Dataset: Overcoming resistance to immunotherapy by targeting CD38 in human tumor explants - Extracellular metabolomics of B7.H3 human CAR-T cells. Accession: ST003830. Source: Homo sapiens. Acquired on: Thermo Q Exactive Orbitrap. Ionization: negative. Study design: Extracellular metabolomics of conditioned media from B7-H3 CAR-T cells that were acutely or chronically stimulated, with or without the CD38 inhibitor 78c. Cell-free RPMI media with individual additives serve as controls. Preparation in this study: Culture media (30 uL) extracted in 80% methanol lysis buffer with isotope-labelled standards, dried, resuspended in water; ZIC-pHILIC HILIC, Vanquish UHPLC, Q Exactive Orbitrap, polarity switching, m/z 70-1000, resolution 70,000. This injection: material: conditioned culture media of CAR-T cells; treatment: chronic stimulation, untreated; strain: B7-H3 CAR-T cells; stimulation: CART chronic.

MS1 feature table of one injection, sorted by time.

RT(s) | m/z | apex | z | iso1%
1098 | 336.817 | 6.4e5 | - | -
1098 | 294.825 | 3.9e5 | - | -
1098 | 420.799 | 3.3e5 | - | -
1098 | 416.763 | 3.0e5 | - | -
1099 | 97.984 | 4.3e5 | - | -
1099 | 177.931 | 2.5e5 | - | -
1099 | 210.881 | 2.0e5 | - | -
1101 | 374.773 | 4.3e5 | - | -
1101 | 496.710 | 3.3e5 | - | -
1105 | 154.062 | 2.2e5 | - | -
1109 | 334.896 | 3.9e5 | - | -
1109 | 294.903 | 3.9e5 | - | -
1109 | 400.867 | 2.5e5 | - | -
1111 | 156.908 | 4.2e5 | - | -
1123 | 416.841 | 6.4e5 | - | -
1123 | 96.969 | 3.9e5 | - | -
1124 | 456.834 | 2.7e5 | - | -
1132 | 101.024 | 1.1e6 | - | -
1132 | 334.896 | 8.3e5 | - | -
1132 | 400.868 | 6.8e5 | 1 | 4
1132 | 268.924 | 6.3e5 | - | -
1132 | 440.860 | 2.3e5 | - | -
1135 | 294.903 | 5.9e5 | - | -
1151 | 94.993 | 9.7e5 | - | -
1155 | 683.270 | 1.1e6 | - | -
1159 | 684.273 | 3.7e5 | - | -
1160 | 94.993 | 9.9e5 | - | -
1162 | 91.040 | 4.2e5 | - | -
1176 | 94.993 | 1.1e6 | - | -
1182 | 94.993 | 1.1e6 | - | -
1193 | 83.025 | 3.8e5 | - | -
